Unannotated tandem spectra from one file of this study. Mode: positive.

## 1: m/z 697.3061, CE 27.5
Abundant [> 30 %]:
615.244	540.233	508.207	367.128	339.133	327.133
Less abundant [5–30 %]:
647.272	616.246	541.238	474.163	416.160	415.154	399.156	385.137	368.136	353.112	345.144	340.138	331.128	325.118	313.117	312.109	303.133	285.123	279.111	265.096	253.096	251.118	243.112	206.081	204.065	174.055	172.039	146.059	140.070	122.060

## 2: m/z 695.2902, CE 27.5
Abundant [> 30 %]:
538.217	399.154	339.133
Less abundant [5–30 %]:
663.263	645.253	613.227	556.228	539.224	506.191	505.184	474.164	473.157	398.147	384.130	369.145	367.128	366.120	353.149	351.097	333.086	325.117	311.102	309.121	307.107	305.092	293.127	279.112	279.076	278.105	277.096	265.097	251.118	250.109	249.102
Low abundance [≤ 5 %]:
323.102	297.123

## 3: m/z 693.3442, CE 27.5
Abundant [> 30 %]:
693.344
Low abundance [≤ 5 %]:
657.015	552.315	405.868	360.788	151.076	116.071	109.102	105.070	95.086	81.071	70.066	67.055

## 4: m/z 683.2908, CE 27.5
Abundant [> 30 %]:
526.218	494.191	373.139	287.102	208.096
Less abundant [5–30 %]:
527.220	512.204	353.113	341.112	319.128	313.117	295.107	269.091	267.113	259.108	243.113	241.097	227.081	213.102	180.102	166.086	162.091	154.086	136.076
Low abundance [≤ 5 %]:
495.196	374.143	337.116	288.106	253.096	215.081	190.086	173.107	140.070	122.060	111.081	93.070

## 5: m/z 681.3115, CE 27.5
Abundant [> 30 %]:
599.249	524.239
Less abundant [5–30 %]:
631.276	525.243	474.164	416.159	399.155	385.139	368.136	367.128	353.112	339.133	329.149	327.133	325.118	303.133	297.123	293.092	279.112	265.097	251.117	243.113	237.102	225.102	206.081	204.065	172.039	146.060	124.076
Low abundance [≤ 5 %]:
415.153	340.140	318.121	299.139	285.123	240.125	174.055

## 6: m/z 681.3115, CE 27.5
Abundant [> 30 %]:
599.249	524.238	492.212	367.128	339.133	327.133
Less abundant [5–30 %]:
631.275	510.223	474.165	416.159	415.152	399.154	385.139	368.135	353.112	340.139	329.149	325.117	312.109	309.122	303.133	297.123	293.128	285.123	279.112	278.105	265.097	251.118	243.112	237.102	204.065	174.055	172.039	146.060	124.076
Low abundance [≤ 5 %]:
269.128

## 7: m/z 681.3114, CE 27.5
Abundant [> 30 %]:
524.238	492.212	367.128	339.133	327.133
Less abundant [5–30 %]:
599.250	525.243	510.223	399.154	369.142	368.135	353.112	337.117	336.110	325.117	323.138	312.109	309.122	297.123	295.107	291.112	279.112	265.097	263.117	251.117	249.102
Low abundance [≤ 5 %]:
493.217	385.138	340.138	335.102	307.108	303.133	293.128	293.091	277.097	124.076

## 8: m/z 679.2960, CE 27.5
Abundant [> 30 %]:
556.228	524.202	317.113	208.097
Less abundant [5–30 %]:
647.271	615.244	542.213	474.166	316.105	289.118	285.086	269.128	258.099	257.092	180.102	162.091	136.075
Low abundance [≤ 5 %]:
597.233	506.191	399.155	383.123	311.101	302.089	299.101	293.091	276.087	273.123	271.107	255.076	250.108	243.112	229.097	227.117	227.081	93.070	91.055

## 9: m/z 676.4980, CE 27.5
Abundant [> 30 %]:
130.086	84.081
Low abundance [≤ 5 %]:
184.073	56.050

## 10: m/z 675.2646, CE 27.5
Abundant [> 30 %]:
675.265	497.181
Less abundant [5–30 %]:
657.255	644.246	643.238	511.197	496.175	483.165	482.158	469.148
Low abundance [≤ 5 %]:
645.243	616.213	557.203	556.193	555.185	542.179	541.169	538.201	528.164	515.192	512.202	510.194	500.170	499.193	498.187	495.166	484.173	481.145	471.164	470.155	468.138	467.178	455.135	454.167	453.160	81.070

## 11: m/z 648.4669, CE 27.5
Abundant [> 30 %]:
130.086	84.081
Low abundance [≤ 5 %]:
131.090	56.050

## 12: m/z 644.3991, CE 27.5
Abundant [> 30 %]:
130.086	84.081
Low abundance [≤ 5 %]:
56.050

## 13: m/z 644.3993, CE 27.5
Abundant [> 30 %]:
130.086	84.081
Low abundance [≤ 5 %]:
56.050

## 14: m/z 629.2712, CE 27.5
Abundant [> 30 %]:
629.272
Low abundance [≤ 5 %]:
609.878	177.112	133.086	89.060	87.044	81.070	71.086	59.050	57.071

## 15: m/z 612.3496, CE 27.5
Abundant [> 30 %]:
130.086	84.081
Low abundance [≤ 5 %]:
311.258	56.050

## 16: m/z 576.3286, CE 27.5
Abundant [> 30 %]:
130.086	84.081
Low abundance [≤ 5 %]:
56.050

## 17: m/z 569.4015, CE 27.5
Abundant [> 30 %]:
569.401
Low abundance [≤ 5 %]:
177.055	71.035	57.071

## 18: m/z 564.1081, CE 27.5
Abundant [> 30 %]:
221.993
Low abundance [≤ 5 %]:
381.080

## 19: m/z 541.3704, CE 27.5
Abundant [> 30 %]:
541.370
Low abundance [≤ 5 %]:
57.071

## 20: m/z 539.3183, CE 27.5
Abundant [> 30 %]:
539.318
Low abundance [≤ 5 %]:
321.229	203.052	184.073	125.000	107.086	105.070	95.086	93.070	91.055	81.070	79.055	67.055

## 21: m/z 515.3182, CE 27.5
Abundant [> 30 %]:
515.318
Low abundance [≤ 5 %]:
203.052	177.112	133.086	130.086	97.101	95.086	95.050	89.060	87.044	85.102	83.086	81.070	79.055	71.086	69.071	67.055	57.070	55.055

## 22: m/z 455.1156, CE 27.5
Abundant [> 30 %]:
455.116
Low abundance [≤ 5 %]:
212.851	177.841	70.051

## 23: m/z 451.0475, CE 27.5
Abundant [> 30 %]:
451.049
Low abundance [≤ 5 %]:
432.980	406.748	391.027	314.943	146.081	138.055	130.086	84.081	70.881

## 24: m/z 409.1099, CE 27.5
Abundant [> 30 %]:
409.110
Low abundance [≤ 5 %]:
392.971	299.145	104.106	84.081

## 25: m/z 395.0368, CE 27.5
Abundant [> 30 %]:
395.037	351.292	130.087	84.081
Less abundant [5–30 %]:
65.009	62.935

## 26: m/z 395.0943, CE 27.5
Abundant [> 30 %]:
395.094
Low abundance [≤ 5 %]:
286.053	228.970	205.997	84.081

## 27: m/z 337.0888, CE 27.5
Abundant [> 30 %]:
337.089
Low abundance [≤ 5 %]:
315.122	308.208	207.995	169.110	134.168	130.086	112.980	84.081

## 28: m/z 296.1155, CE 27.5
Abundant [> 30 %]:
70.041
Low abundance [≤ 5 %]:
99.081	57.071

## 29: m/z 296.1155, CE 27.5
Abundant [> 30 %]:
70.041
Low abundance [≤ 5 %]:
99.081	57.071

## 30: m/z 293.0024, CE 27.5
Abundant [> 30 %]:
293.003	69.437
Less abundant [5–30 %]:
268.971	262.100	162.227	150.321	148.659	98.208	88.486	86.681	69.441

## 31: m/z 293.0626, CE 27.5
Abundant [> 30 %]:
293.063
Less abundant [5–30 %]:
161.995
Low abundance [≤ 5 %]:
160.170	104.107	52.908

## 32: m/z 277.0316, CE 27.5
Abundant [> 30 %]:
277.032
Less abundant [5–30 %]:
242.796	228.066	178.835	175.045	161.030	160.022	131.019	130.086	119.019	104.107	101.008	97.060	84.867	84.081

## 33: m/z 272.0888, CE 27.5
Abundant [> 30 %]:
272.089
Low abundance [≤ 5 %]:
69.588

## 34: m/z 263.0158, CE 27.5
Abundant [> 30 %]:
263.016
Low abundance [≤ 5 %]:
84.110	80.936

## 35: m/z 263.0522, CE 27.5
Abundant [> 30 %]:
263.052
Less abundant [5–30 %]:
118.972	93.956	85.058

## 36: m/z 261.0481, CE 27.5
Abundant [> 30 %]:
261.048
Less abundant [5–30 %]:
71.519
Low abundance [≤ 5 %]:
245.797	209.119	186.579	126.759	90.301

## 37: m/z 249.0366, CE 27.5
Abundant [> 30 %]:
249.037
Less abundant [5–30 %]:
190.106	98.209	70.442
Low abundance [≤ 5 %]:
170.683	96.057

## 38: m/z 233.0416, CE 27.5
Abundant [> 30 %]:
233.042	102.055
Less abundant [5–30 %]:
66.020

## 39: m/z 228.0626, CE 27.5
Abundant [> 30 %]:
228.063
Low abundance [≤ 5 %]:
82.065

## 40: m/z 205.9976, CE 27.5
Abundant [> 30 %]:
205.998
Less abundant [5–30 %]:
130.086	84.081
Low abundance [≤ 5 %]:
63.905

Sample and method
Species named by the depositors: Pithecellobium dulce
MS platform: Q Exactive
Study: Reference metabolome of Pithecellobium dulce, several tissues, redundant spectra removed
